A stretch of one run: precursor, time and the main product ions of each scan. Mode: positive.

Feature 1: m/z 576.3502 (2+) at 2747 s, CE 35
mz,intensity
441.340,64
461.483,128
504.046,137
517.998,999
567.395,48
711.541,123
921.629,200
922.642,86

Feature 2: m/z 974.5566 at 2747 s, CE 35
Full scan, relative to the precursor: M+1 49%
mz,intensity
421.155,85
467.236,78
501.254,41
534.316,86
585.393,65
602.451,87
619.419,114
629.415,139
630.291,135
647.333,999
744.406,50
748.381,142
843.450,587
956.503,196

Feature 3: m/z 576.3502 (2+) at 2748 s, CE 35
mz,intensity
441.326,65
461.519,111
504.086,152
518.063,999
518.960,42
567.530,67
711.438,135
712.490,55
921.594,180
922.664,88

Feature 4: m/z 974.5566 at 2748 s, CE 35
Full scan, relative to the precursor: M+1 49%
mz,intensity
467.163,97
534.231,83
585.273,67
602.246,101
619.363,124
629.290,107
630.298,144
647.296,999
648.414,390
748.437,116
843.440,579
844.538,281
956.524,145
957.515,146

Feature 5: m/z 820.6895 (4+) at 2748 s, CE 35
mz,intensity
341.201,63
931.952,118
980.442,82
981.068,999
1013.359,65

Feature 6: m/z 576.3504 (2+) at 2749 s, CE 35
mz,intensity
441.293,56
461.315,108
504.034,160
518.006,999
567.317,41
711.521,138
921.610,182
922.669,61

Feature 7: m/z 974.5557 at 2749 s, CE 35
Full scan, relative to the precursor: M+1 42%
mz,intensity
421.139,84
534.287,102
585.304,72
602.272,84
619.334,143
629.356,103
630.309,126
647.293,999
648.404,325
748.381,134
843.461,511
844.528,245
956.481,199
957.566,148

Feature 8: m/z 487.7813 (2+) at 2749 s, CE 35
mz,intensity
328.221,469
408.263,45
422.279,92
457.363,105
518.199,84
647.305,999
826.476,63
843.436,868

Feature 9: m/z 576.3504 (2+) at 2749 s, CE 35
mz,intensity
441.342,68
461.523,121
504.089,151
518.059,999
518.928,52
567.550,78
711.500,113
921.561,185
922.701,86

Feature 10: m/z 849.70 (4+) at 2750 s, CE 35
mz,intensity
341.225,47
969.695,80
1018.833,999
1051.107,56
1939.290,335
1996.384,63

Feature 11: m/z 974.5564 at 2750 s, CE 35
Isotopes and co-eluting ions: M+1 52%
mz,intensity
421.279,75
467.136,91
534.258,103
585.329,68
619.333,120
629.310,118
630.270,161
647.323,999
648.324,259
748.359,153
843.469,627
844.530,232
956.522,204
957.553,112

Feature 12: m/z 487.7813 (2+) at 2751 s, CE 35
mz,intensity
328.274,520
408.255,44
422.220,77
457.247,137
478.829,42
518.330,154
647.287,999
843.389,967

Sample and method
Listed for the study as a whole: food metagenome, blank sample
Acquired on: LTQ-FT (Thermo Fisher Scientific)
Run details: food: Lactic acid bacteria beverages; organism: food metagenome
Project: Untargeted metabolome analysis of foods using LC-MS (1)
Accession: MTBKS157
